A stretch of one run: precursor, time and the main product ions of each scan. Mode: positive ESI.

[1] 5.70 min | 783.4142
strong (>30%): 783.4136
weak (<5%): 493.1469 637.3557 184.0754 107.0874 507.2770 780.4035 638.3549 163.1491

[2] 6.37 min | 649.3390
strong (>30%): 649.3435 335.2199 337.2356
medium (5-30%): 337.1030 336.2231 338.2410 487.2895 470.2202 285.2386

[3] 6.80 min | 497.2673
strong (>30%): 457.2328 473.1978 337.2742
medium (5-30%): 474.1992 458.2379 195.0022 337.2057 184.0743 120.9662 377.2670

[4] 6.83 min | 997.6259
strong (>30%): 520.3398
medium (5-30%): 521.3430 184.0734 104.1072 522.3464
weak (<5%): 502.3291

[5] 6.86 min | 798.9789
strong (>30%): 104.1068 483.2489 542.3211 539.3118
medium (5-30%): 539.8138 798.9804 543.3240 502.3279 520.3409 484.2532

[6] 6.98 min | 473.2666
strong (>30%): 433.2335 313.2734
medium (5-30%): 449.1986 467.2074 308.9448 434.2372 195.0022 353.2657 415.2247 314.2761

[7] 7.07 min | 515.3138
strong (>30%): 459.2483 104.1067
medium (5-30%): 313.2740 146.9821 460.2507 184.0732
weak (<5%): 86.0963 314.2770 478.3290 415.2216

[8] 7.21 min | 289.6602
strong (>30%): 184.0738 104.1061 256.0021
medium (5-30%): 216.9783 125.0000 214.9403 112.9939 240.0995 131.0025 274.0136

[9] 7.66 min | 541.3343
strong (>30%): 541.3351 487.2793
medium (5-30%): 104.1068 146.9851 506.3638 341.3014 184.0718
weak (<5%): 198.9654 507.3689 513.8057

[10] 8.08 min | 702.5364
strong (>30%): 133.0851 177.1138 503.3092 89.0596 184.0750 702.5433
medium (5-30%): 504.3051 134.0879 337.2060 221.1421

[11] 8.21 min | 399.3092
strong (>30%): 399.3064 175.0151
medium (5-30%): 231.0767 337.2036 176.0238
weak (<5%): 319.2008 331.2191 249.0853 339.2179 193.0214

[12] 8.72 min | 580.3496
strong (>30%): 580.3517
medium (5-30%): 309.2800 310.2794
weak (<5%): 119.0843

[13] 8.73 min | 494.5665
strong (>30%): 494.5651
medium (5-30%): 184.0737

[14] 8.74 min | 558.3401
strong (>30%): 558.3395
medium (5-30%): 309.2768 310.2857

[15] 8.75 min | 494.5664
strong (>30%): 494.5688
medium (5-30%): 184.0734
weak (<5%): 279.1973

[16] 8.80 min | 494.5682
strong (>30%): 494.5661
medium (5-30%): 184.0744 492.2939 242.2849 104.1076
weak (<5%): 492.5525 478.3366

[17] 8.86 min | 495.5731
strong (>30%): 495.5696 184.0735
medium (5-30%): 104.1096

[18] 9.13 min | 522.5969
strong (>30%): 522.5980
medium (5-30%): 184.0741
weak (<5%): 520.3420

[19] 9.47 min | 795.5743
strong (>30%): 184.0740 653.5509 654.5530
medium (5-30%): 655.5495 185.0746 356.2982 387.2888
weak (<5%): 267.2687 310.3064 341.3122

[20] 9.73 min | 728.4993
strong (>30%): 184.0734 728.4973
medium (5-30%): 339.2919
weak (<5%): 125.0010

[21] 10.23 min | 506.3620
strong (>30%): 506.5632 506.3664

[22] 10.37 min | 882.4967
strong (>30%): 305.9813 882.4979
medium (5-30%): 306.9817 307.9795 577.5162 184.0738 305.9218 627.5327
weak (<5%): 880.5009 303.9852

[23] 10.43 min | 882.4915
strong (>30%): 305.9816 882.4892
medium (5-30%): 306.9830 303.9883 307.9820
weak (<5%): 104.1065

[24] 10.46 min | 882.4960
strong (>30%): 305.9806 882.4927
medium (5-30%): 306.9830 303.9866
weak (<5%): 577.5164

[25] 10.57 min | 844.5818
strong (>30%): 844.5812
medium (5-30%): 782.5734 184.0739 783.5660 146.9821 447.2943 389.2538
weak (<5%): 841.6938 563.3734 175.1312

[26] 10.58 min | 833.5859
strong (>30%): 184.0735 649.5177 773.5115 146.9808 833.5824
medium (5-30%): 774.5115 650.5198 505.3350 117.0895 577.5226

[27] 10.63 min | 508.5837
strong (>30%): 508.5820
medium (5-30%): 506.5623

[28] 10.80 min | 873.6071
strong (>30%): 873.6013
medium (5-30%): 283.9997 577.5234 447.2956 389.2629 268.0002
weak (<5%): 703.5890 563.3807 844.0668 505.3319

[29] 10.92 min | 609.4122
strong (>30%): 609.4111
medium (5-30%): 607.5292

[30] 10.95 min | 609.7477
strong (>30%): 609.7457
medium (5-30%): 389.2558
weak (<5%): 505.3163 313.2049 409.2638

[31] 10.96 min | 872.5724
strong (>30%): 872.5760
medium (5-30%): 703.5846 475.2854 704.5910 649.4102
weak (<5%): 283.9940 87.0451 707.4628 577.5288 533.3334

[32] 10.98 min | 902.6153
strong (>30%): 902.6251
weak (<5%): 621.4100 737.5016 186.1231 563.3780 738.5143 782.5660 723.4969 447.2983 506.3264

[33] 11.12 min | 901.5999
strong (>30%): 901.5969
medium (5-30%): 782.5726 533.3309
weak (<5%): 765.4986 649.4297 417.2429 99.0803 783.5656 184.0735 229.1428

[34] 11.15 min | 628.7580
strong (>30%): 628.7575
medium (5-30%): 380.2581 447.2979 585.5414 438.2887
weak (<5%): 621.4105 389.2515 625.0280 563.3771

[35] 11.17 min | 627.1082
strong (>30%): 624.0344
medium (5-30%): 625.0367 623.0336 542.0100 505.3324 621.4245 175.1344 409.2690 496.3270 438.2926

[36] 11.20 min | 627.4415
strong (>30%): 624.0350
medium (5-30%): 625.0368 447.2916 409.2675 389.2493 351.2223 175.1361 400.2619 438.2915 505.3250

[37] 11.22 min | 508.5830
strong (>30%): 508.5837
medium (5-30%): 282.2797 506.5850 254.2460
weak (<5%): 426.8109

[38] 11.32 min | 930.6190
strong (>30%): 930.6201
medium (5-30%): 184.0740 760.5808 761.5872 305.9786 782.5779
weak (<5%): 649.4169 882.5056 928.6352 175.1323

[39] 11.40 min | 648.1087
strong (>30%): 648.1052
medium (5-30%): 264.2676 265.2752
weak (<5%): 563.3821 282.2792 380.2491 252.2642 438.2952 337.1040 447.2997

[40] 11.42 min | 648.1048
strong (>30%): 648.1060
medium (5-30%): 264.2684 282.2802
weak (<5%): 265.2694 438.2903 632.6422 447.2911 467.3102 337.1139 505.3369

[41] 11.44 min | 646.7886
strong (>30%): 264.2693
medium (5-30%): 438.2962 505.3343 282.2802 467.3091 632.0848 621.4167 525.3539 409.7647 423.2624

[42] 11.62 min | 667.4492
strong (>30%): 667.4502 667.7863 666.7723 667.1099
medium (5-30%): 667.5350
weak (<5%): 667.6998

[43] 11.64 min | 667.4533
strong (>30%): 667.4514
weak (<5%): 447.3006 475.2973 505.3267 423.2607 417.2369

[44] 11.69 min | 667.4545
strong (>30%): 667.4518
weak (<5%): 351.2250 380.2436 563.3823 215.1459 447.2983 475.2888 505.3371 652.0991 621.4171

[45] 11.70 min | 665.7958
strong (>30%): 651.4360 467.3112 380.2472 447.2973 475.2863 438.2939 525.3496 621.4226 505.3235 591.3611

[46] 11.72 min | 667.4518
strong (>30%): 667.4520
weak (<5%): 409.2633 438.2821 389.2572 505.3376 447.2930 563.3755 651.4386 380.2461 380.7423

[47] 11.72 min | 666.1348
strong (>30%): 380.2556 409.2661 389.2511 447.2946 438.2841 175.1347 452.2923 505.3273 663.4722 365.2255

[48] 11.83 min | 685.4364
strong (>30%): 685.4366
weak (<5%): 553.3391

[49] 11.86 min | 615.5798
strong (>30%): 615.5812
weak (<5%): 615.4421

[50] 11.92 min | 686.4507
strong (>30%): 686.4487
medium (5-30%): 510.3264
weak (<5%): 481.3091 539.3462 409.2705 417.2514 670.7811 475.2823 394.2401 533.3407

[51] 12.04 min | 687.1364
strong (>30%): 687.1356
medium (5-30%): 685.4363 380.2475
weak (<5%): 563.3777 467.4108 389.2525 447.2948 496.3287 409.7755 679.4609

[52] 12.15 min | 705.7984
strong (>30%): 705.8011
medium (5-30%): 641.5144 510.3285 690.7978 475.2938
weak (<5%): 690.1259 481.3094 423.2739 687.4721 417.2492

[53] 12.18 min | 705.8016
strong (>30%): 705.7997
medium (5-30%): 690.1266 690.4723 475.2855 452.2861
weak (<5%): 533.3322 423.2586 510.8200 87.0434 226.9597

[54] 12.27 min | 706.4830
strong (>30%): 706.4824
medium (5-30%): 467.3125 438.2858
weak (<5%): 690.1206 691.1244 448.2939

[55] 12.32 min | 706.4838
strong (>30%): 706.4838
weak (<5%): 438.2889 467.3082

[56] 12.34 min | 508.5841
strong (>30%): 508.5829
weak (<5%): 135.0030

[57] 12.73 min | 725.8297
strong (>30%): 725.8316
medium (5-30%): 686.4430 685.4461 685.4127

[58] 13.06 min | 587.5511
strong (>30%): 587.5496
weak (<5%): 558.0198

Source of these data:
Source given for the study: food metagenome
Instrument: maXis
Preparation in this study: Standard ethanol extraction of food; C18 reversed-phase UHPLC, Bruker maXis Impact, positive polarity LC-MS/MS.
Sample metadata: material: Spanish_rice_fat_added_in_cooking; extract: ethanol; method: C18 RP-UHPLC, maXis Impact, positive LC-MS/MS
Title: GFOP - Food - Plate13 complex
MassIVE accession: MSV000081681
